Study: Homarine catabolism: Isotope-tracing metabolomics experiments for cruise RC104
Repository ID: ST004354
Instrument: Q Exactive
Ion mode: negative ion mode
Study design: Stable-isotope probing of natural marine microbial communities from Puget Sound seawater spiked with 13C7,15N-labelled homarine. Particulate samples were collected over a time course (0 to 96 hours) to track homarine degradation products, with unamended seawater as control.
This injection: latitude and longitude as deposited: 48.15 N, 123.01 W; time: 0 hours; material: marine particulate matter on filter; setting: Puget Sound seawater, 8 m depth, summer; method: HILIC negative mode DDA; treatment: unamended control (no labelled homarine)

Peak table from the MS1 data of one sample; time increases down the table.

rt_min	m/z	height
3.35	96.055	5.5e4
3.35	95.024	5.0e4
3.35	186.078	5.0e4
3.35	121.039	4.7e4
3.35	108.055	4.4e4
3.35	144.056	4.2e4
3.35	175.062	4.1e4
3.35	162.066	4.0e4
3.35	93.008	4.0e4
3.35	135.066	3.8e4
3.35	173.082	3.6e4
3.35	146.071	3.4e4
3.35	119.060	3.1e4
3.35	108.019	3.1e4
3.35	198.078	3.1e4
3.35	161.082	2.7e4
3.35	89.013	2.4e4
3.35	162.077	2.4e4
3.35	187.062	2.3e4
3.35	166.061	2.1e4
3.35	164.082	2.0e4
3.35	84.027	1.9e4
3.35	158.046	1.8e4
3.35	139.050	1.8e4
3.35	151.050	1.7e4
3.35	134.059	1.5e4
3.35	156.995	1.5e4
3.35	84.044	1.4e4
3.35	117.045	1.3e4
3.35	100.003	1.3e4
3.35	148.062	1.3e4
3.35	120.019	1.3e4
3.35	122.071	1.2e4
3.38	97.039	4.9e4
3.38	61.036	3.8e4
3.38	160.051	2.0e4
3.38	216.088	2.0e4
3.38	202.073	1.6e4
3.38	152.045	1.6e4
3.38	150.030	1.6e4
3.38	212.123	1.5e4
3.38	225.089	1.3e4
3.40	212.876	2.1e4
3.40	169.928	1.8e4
3.40	160.014	1.2e4
3.42	65.997	4.8e4
3.42	121.028	3.9e4
3.42	66.008	3.7e4
3.42	189.077	2.8e4
3.42	138.030	2.2e4
3.42	200.093	2.0e4
3.42	67.029	1.9e4
3.42	84.019	1.9e4
3.42	104.024	1.8e4
3.42	135.030	1.5e4
3.42	185.082	1.3e4
3.44	61.017	5.5e4
3.46	61.115	9.2e4
3.46	138.066	4.5e4
3.46	69.008	2.5e4
3.46	94.003	2.0e4
3.46	116.034	1.7e4
3.46	236.124	1.7e4
3.46	160.062	1.7e4
3.46	61.015	1.6e4
3.46	117.054	1.6e4
3.46	164.045	1.4e4
3.48	177.077	3.5e4
3.48	96.910	1.2e4
3.51	201.124	2.5e4
3.51	61.026	1.9e4
3.51	112.050	1.5e4
3.51	88.003	1.3e4
3.53	133.990	1.5e4
3.53	126.904	1.5e4
3.53	61.027	1.3e4
3.55	196.910	2.6e4
3.55	133.040	2.2e4
3.58	172.957	3.5e4
3.58	61.018	2.5e4
3.58	211.912	2.3e4
3.58	115.005	1.6e4
3.60	63.991	1.4e4
3.62	121.028	3.6e4
3.62	61.003	1.9e4
3.71	61.036	4.2e4
3.71	212.132	3.5e4
3.71	184.007	1.3e4
3.71	90.932	1.2e4
3.73	233.066	1.9e4
3.75	145.051	7.3e4
3.75	61.014	1.9e4
3.75	153.018	1.5e4
3.75	77.968	1.2e4
3.77	136.990	2.9e4
3.79	143.034	1.7e4
3.79	149.060	1.5e4
3.82	212.131	3.6e4
3.82	236.124	1.4e4
3.82	135.035	1.2e4
